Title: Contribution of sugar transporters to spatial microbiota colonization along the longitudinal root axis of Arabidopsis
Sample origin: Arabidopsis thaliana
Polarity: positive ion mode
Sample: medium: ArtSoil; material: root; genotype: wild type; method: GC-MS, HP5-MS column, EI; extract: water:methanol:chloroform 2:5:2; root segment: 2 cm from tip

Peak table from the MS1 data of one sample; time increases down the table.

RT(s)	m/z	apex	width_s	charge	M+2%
1311	271.121	1.6e4	2	1	13
1311	129.038	9.5e3	2	-	-
1311	309.138	8.6e3	2	1	-
1311	131.039	7.3e3	27	-	-
1311	331.159	7.0e3	2	-	-
1311	117.039	6.1e3	2	1	-
1311	232.097	5.7e3	2	-	-
1311	319.160	5.2e3	2	1	-
1311	235.116	4.2e3	1	-	-
1311	245.115	3.8e3	2	-	-
1311	157.070	3.6e3	4	-	-
1311	231.096	3.2e3	1	-	-
1311	333.172	3.2e3	2	-	-
1311	192.091	2.9e3	2	-	-
1311	155.068	2.7e3	2	-	-
1311	162.069	2.6e3	1	-	-
1311	329.036	2.5e3	14	-	-
1311	236.124	4.2e3	2	-	-
1311	234.108	4.2e3	2	-	-
1311	227.181	4.8e3	2	-	-
1311	407.282	3.3e3	2	1	16
1313	328.030	2.7e3	3	-	-
1313	433.213	2.3e4	2	1	25
1313	230.118	1.6e4	2	-	-
1313	129.073	1.6e4	2	1	-
1313	305.145	1.4e4	2	-	-
1313	318.153	1.0e4	2	-	-
1313	189.078	1.0e4	2	-	-
1313	103.058	9.7e3	2	-	-
1313	319.159	9.2e3	2	-	-
1313	221.088	8.8e3	2	1	16
1313	265.113	7.9e3	2	-	-
1313	293.144	6.2e3	2	-	-
1313	343.159	5.8e3	2	-	-
1313	306.148	5.4e3	2	-	-
1313	231.115	4.8e3	2	-	-
1313	143.055	4.7e3	2	1	-
1313	593.269	4.2e3	2	1	29
1313	291.129	4.0e3	2	1	-
1313	331.158	3.9e3	1	-	-
1313	345.150	3.2e3	2	-	-
1313	332.165	3.0e3	2	-	-
1313	344.167	2.9e3	2	-	-
1313	507.232	2.7e3	2	-	-
1313	683.321	2.5e3	2	1	46
1313	233.106	2.5e3	2	-	-
1313	307.145	2.5e3	2	1	-
1313	149.055	1.3e4	7	-	-
1313	523.263	7.9e3	2	1	35
1313	133.048	5.9e3	4	1	-
1313	539.259	5.5e3	2	1	32
1313	320.158	3.2e3	2	-	-
1313	203.093	2.9e3	2	-	-
1313	232.105	2.6e3	2	-	-
1313	133.017	8.9e3	8	-	-
1313	190.082	2.7e3	2	-	-
1314	267.011	4.8e3	29	-	-
1314	343.040	3.0e3	6	-	-
1314	403.047	2.6e3	19	-	-
1315	225.046	2.7e3	7	-	-
1318	343.038	3.5e3	6	-	-
1318	192.999	3.5e3	3	-	-
1319	328.034	3.1e3	5	-	-
1321	192.996	4.2e3	1	-	-
1322	354.172	8.5e3	2	-	-
1322	450.216	3.5e3	5	-	-
1322	299.074	2.9e3	33	-	-
1322	503.113	1.8e4	2	1	36
1322	295.106	1.1e4	2	1	22
1322	267.008	9.9e3	4	-	-
1322	415.043	7.9e3	4	1	-
1322	400.994	6.5e3	3	-	-
1322	399.013	3.5e3	3	-	-
1322	207.163	3.2e3	39	-	-
1322	403.031	3.1e3	1	-	-
1322	577.130	2.8e3	2	1	45
1322	339.046	2.7e3	2	-	-
1322	417.048	2.6e3	2	-	-
1322	279.075	2.5e3	1	-	-
1323	343.031	6.5e3	4	-	-
1323	193.000	4.2e3	5	-	-
1323	328.034	3.1e3	3	-	-
1323	268.015	2.9e3	2	-	-
1323	327.972	2.7e3	2	-	-
1323	401.992	2.6e3	3	-	-
1323	339.043	2.6e3	2	-	-
1323	369.126	6.6e3	2	1	-
1324	147.176	4.3e3	10	-	-
1324	119.001	3.6e3	77	-	-
1324	257.103	2.6e3	2	-	-
1324	243.126	1.9e4	2	1	-
1324	129.073	1.3e4	2	-	-
1324	319.161	1.2e4	2	1	17
1324	204.102	1.1e4	3	-	-
1324	331.161	9.9e3	1	1	22
1324	103.058	8.2e3	2	1	-
1324	189.074	7.5e3	2	-	-
1324	205.105	6.4e3	2	-	-
1324	157.070	5.5e3	2	1	-
1324	229.112	4.8e3	2	-	-
